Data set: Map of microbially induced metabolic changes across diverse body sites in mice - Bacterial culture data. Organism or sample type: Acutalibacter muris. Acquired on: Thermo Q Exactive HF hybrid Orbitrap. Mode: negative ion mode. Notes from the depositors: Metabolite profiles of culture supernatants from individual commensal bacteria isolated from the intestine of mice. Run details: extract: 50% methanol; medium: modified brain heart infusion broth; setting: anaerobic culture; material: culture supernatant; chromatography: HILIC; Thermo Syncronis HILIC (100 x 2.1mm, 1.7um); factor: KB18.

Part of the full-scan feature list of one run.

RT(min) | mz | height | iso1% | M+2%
6.69 | 504.627 | 4.6e4 | - | -
6.69 | 440.677 | 3.6e4 | - | -
6.69 | 420.658 | 3.5e4 | - | -
6.69 | 240.792 | 2.7e4 | - | -
6.69 | 220.797 | 2.3e4 | - | -
6.69 | 498.636 | 2.1e4 | - | -
6.69 | 650.494 | 2.0e4 | - | -
6.69 | 652.492 | 1.9e4 | - | -
6.69 | 336.713 | 1.9e4 | - | -
6.69 | 211.873 | 1.7e4 | - | -
6.69 | 492.593 | 1.6e4 | - | -
6.69 | 170.855 | 1.5e4 | - | -
6.69 | 244.786 | 1.5e4 | - | -
6.69 | 263.844 | 1.4e4 | - | -
6.69 | 453.693 | 1.4e4 | - | -
6.69 | 492.719 | 1.4e4 | - | -
6.69 | 176.888 | 1.3e4 | - | -
6.69 | 216.035 | 1.3e4 | - | -
6.69 | 530.584 | 1.2e4 | - | -
6.69 | 316.721 | 1.2e4 | - | -
6.69 | 610.507 | 1.1e4 | - | -
6.69 | 455.690 | 1.1e4 | - | -
6.70 | 112.896 | 1.0e5 | - | -
6.70 | 302.744 | 6.6e4 | - | -
6.70 | 162.800 | 4.8e4 | - | -
6.70 | 356.709 | 3.9e4 | - | -
6.70 | 197.859 | 2.9e4 | - | -
6.70 | 596.530 | 2.3e4 | - | -
6.70 | 182.834 | 2.2e4 | - | -
6.70 | 230.809 | 2.1e4 | - | -
6.70 | 414.667 | 2.1e4 | - | -
6.70 | 564.582 | 1.9e4 | - | -
6.70 | 497.675 | 1.7e4 | - | -
6.70 | 572.568 | 1.5e4 | - | -
6.70 | 478.147 | 1.5e4 | - | -
6.70 | 608.510 | 1.3e4 | - | -
6.70 | 205.886 | 1.3e4 | - | -
6.71 | 288.767 | 1.1e5 | - | -
6.71 | 214.835 | 7.1e4 | - | -
6.71 | 382.719 | 6.8e4 | - | -
6.71 | 170.854 | 6.6e4 | - | -
6.71 | 576.562 | 5.9e4 | - | -
6.71 | 136.861 | 5.6e4 | - | -
6.71 | 112.897 | 4.7e4 | - | -
6.71 | 156.877 | 4.7e4 | - | -
6.71 | 435.991 | 4.6e4 | - | -
6.71 | 203.798 | 4.3e4 | - | -
6.71 | 456.652 | 3.9e4 | - | -
6.71 | 558.591 | 3.0e4 | - | -
6.71 | 594.533 | 3.0e4 | - | -
6.71 | 180.859 | 2.5e4 | - | -
6.71 | 538.572 | 2.2e4 | - | -
6.71 | 120.928 | 2.1e4 | - | -
6.71 | 338.710 | 1.8e4 | - | -
6.71 | 434.635 | 1.7e4 | - | -
6.71 | 550.552 | 1.5e4 | - | -
6.71 | 159.844 | 1.4e4 | - | -
6.71 | 223.899 | 1.3e4 | - | -
6.71 | 177.912 | 1.3e4 | - | -
6.71 | 552.549 | 1.2e4 | - | -
6.71 | 394.006 | 1.2e4 | - | -
6.71 | 153.868 | 1.2e4 | - | -
6.72 | 228.812 | 9.8e4 | - | -
6.72 | 460.646 | 8.8e4 | - | -
6.72 | 518.604 | 7.6e4 | - | -
6.72 | 162.800 | 7.3e4 | - | -
6.72 | 162.877 | 6.7e4 | - | -
6.72 | 217.029 | 6.7e4 | - | -
6.72 | 516.607 | 6.5e4 | - | -
6.72 | 578.559 | 5.9e4 | - | -
6.72 | 574.565 | 4.6e4 | - | -
6.72 | 534.578 | 4.5e4 | - | -
6.72 | 522.598 | 4.0e4 | - | -
6.72 | 478.616 | 3.7e4 | - | -
6.72 | 560.588 | 3.6e4 | - | -
6.72 | 82.972 | 3.2e4 | - | -
6.72 | 390.707 | 3.2e4 | - | -
6.72 | 163.846 | 2.9e4 | - | -
6.72 | 495.946 | 2.7e4 | - | -
6.72 | 448.666 | 2.5e4 | - | -
6.72 | 322.935 | 2.4e4 | - | -
6.72 | 362.700 | 2.4e4 | - | -
6.72 | 514.610 | 2.2e4 | - | -
6.72 | 195.759 | 2.1e4 | - | -
6.72 | 138.859 | 1.9e4 | - | -
6.72 | 324.932 | 1.8e4 | - | -
6.72 | 368.734 | 1.4e4 | - | -
6.72 | 382.027 | 1.3e4 | - | -
6.72 | 162.825 | 1.1e4 | - | -
6.73 | 378.033 | 8.8e4 | 11 | 62
6.73 | 346.726 | 7.6e4 | - | -
6.73 | 520.601 | 6.8e4 | - | -
6.73 | 404.684 | 6.6e4 | - | -
6.73 | 437.988 | 4.5e4 | - | -
6.73 | 221.902 | 4.2e4 | - | -
6.73 | 592.536 | 3.6e4 | - | -
6.73 | 396.742 | 3.1e4 | - | -
6.73 | 464.640 | 3.1e4 | - | -
6.73 | 506.624 | 3.0e4 | - | -
6.73 | 242.789 | 2.7e4 | - | -
6.73 | 290.016 | 2.4e4 | - | -
6.73 | 493.949 | 2.1e4 | - | -
6.73 | 200.047 | 2.1e4 | - | -
6.73 | 290.765 | 2.0e4 | - | -
6.73 | 553.905 | 1.7e4 | - | -
6.73 | 348.723 | 1.7e4 | - | -
6.73 | 328.113 | 1.6e4 | - | -
6.73 | 114.894 | 1.4e4 | - | -
6.73 | 582.553 | 1.3e4 | - | -
6.73 | 178.858 | 1.2e4 | - | -
6.73 | 638.515 | 1.2e4 | - | -
6.73 | 396.004 | 1.1e4 | - | -
6.74 | 412.716 | 2.6e4 | - | -
6.74 | 147.044 | 2.1e4 | - | -
6.74 | 521.184 | 1.7e4 | - | -
6.74 | 453.962 | 1.4e4 | - | -
6.74 | 356.755 | 1.3e4 | - | -
6.75 | 80.974 | 8.9e4 | - | -
6.75 | 289.943 | 6.0e4 | - | -
6.75 | 429.197 | 3.1e4 | - | -
6.75 | 299.972 | 2.4e4 | - | -
6.75 | 326.908 | 2.4e4 | - | -
6.75 | 92.934 | 1.6e4 | - | -
6.75 | 92.933 | 1.5e4 | - | -
6.75 | 94.932 | 1.2e4 | - | -
6.75 | 178.886 | 1.1e4 | - | -
6.76 | 222.029 | 9.5e4 | 14 | 34
6.76 | 291.940 | 4.1e4 | - | -
6.76 | 580.556 | 3.0e4 | - | -
6.76 | 185.844 | 2.1e4 | - | -
6.76 | 217.864 | 2.0e4 | - | -
6.76 | 439.985 | 1.8e4 | - | -
6.76 | 358.003 | 1.4e4 | - | -
6.76 | 326.207 | 1.1e4 | - | -
6.77 | 300.045 | 4.4e4 | - | -
6.77 | 183.847 | 4.0e4 | - | -
6.77 | 394.745 | 3.4e4 | - | -
6.77 | 215.867 | 2.8e4 | - | -
6.77 | 102.976 | 2.8e4 | - | -
6.77 | 489.269 | 2.1e4 | - | -
6.77 | 324.911 | 2.0e4 | - | -
6.77 | 310.000 | 1.7e4 | - | -
6.77 | 419.155 | 1.5e4 | - | -
6.77 | 323.075 | 1.3e4 | - | -
6.78 | 279.108 | 9.5e4 | - | -
6.78 | 336.787 | 8.9e4 | - | -
6.78 | 57.975 | 5.8e4 | - | -
6.78 | 84.009 | 2.9e4 | - | -
6.78 | 410.719 | 2.8e4 | - | -
6.78 | 119.946 | 2.8e4 | - | -
6.78 | 340.781 | 1.9e4 | - | -
6.78 | 377.121 | 1.4e4 | - | -
6.78 | 165.018 | 1.1e4 | - | -
6.79 | 300.118 | 5.2e4 | - | -
6.79 | 352.760 | 4.8e4 | - | -
6.79 | 204.042 | 2.6e4 | - | -
6.79 | 341.145 | 2.4e4 | - | -
6.79 | 336.095 | 2.1e4 | - | -
6.79 | 454.700 | 2.1e4 | - | -
6.79 | 633.322 | 1.9e4 | - | -
6.79 | 528.633 | 1.3e4 | - | -
6.79 | 92.922 | 1.3e4 | - | -
6.80 | 338.784 | 5.7e4 | - | -
6.80 | 237.100 | 4.0e4 | - | -
6.80 | 350.763 | 3.5e4 | - | -
6.80 | 452.703 | 3.1e4 | - | -
6.80 | 392.748 | 1.9e4 | - | -
6.80 | 408.722 | 1.7e4 | - | -
6.80 | 164.909 | 1.6e4 | - | -
6.80 | 388.160 | 1.3e4 | - | -
6.81 | 222.867 | 6.4e4 | - | -
6.81 | 330.202 | 5.7e4 | 19 | -
6.81 | 334.790 | 5.4e4 | - | -
6.81 | 468.677 | 2.2e4 | - | -
6.81 | 397.244 | 2.0e4 | - | -
6.81 | 292.924 | 1.8e4 | - | -
6.81 | 470.674 | 1.7e4 | - | -
6.81 | 368.175 | 1.6e4 | - | -
6.81 | 402.777 | 1.5e4 | - | -
6.81 | 398.739 | 1.4e4 | - | -
6.81 | 526.635 | 1.2e4 | - | -
6.81 | 472.671 | 1.2e4 | - | -
6.81 | 586.591 | 1.1e4 | - | -
6.82 | 296.799 | 4.0e4 | - | -
6.82 | 366.178 | 3.6e4 | - | -
6.82 | 102.976 | 2.5e4 | - | -
6.82 | 317.032 | 2.4e4 | - | -
6.82 | 556.311 | 2.2e4 | - | -
6.82 | 462.732 | 1.8e4 | - | -
6.82 | 420.748 | 1.6e4 | - | -
6.82 | 339.014 | 1.5e4 | - | -
6.82 | 290.927 | 1.5e4 | - | -
6.82 | 271.084 | 1.3e4 | - | -
6.82 | 478.706 | 1.2e4 | - | -
6.83 | 280.825 | 9.9e4 | - | -
6.83 | 162.912 | 9.9e4 | - | -
6.83 | 315.035 | 7.5e4 | - | -
6.83 | 417.216 | 6.5e4 | - | -
6.83 | 235.108 | 6.3e4 | - | -
6.83 | 290.854 | 5.8e4 | - | -
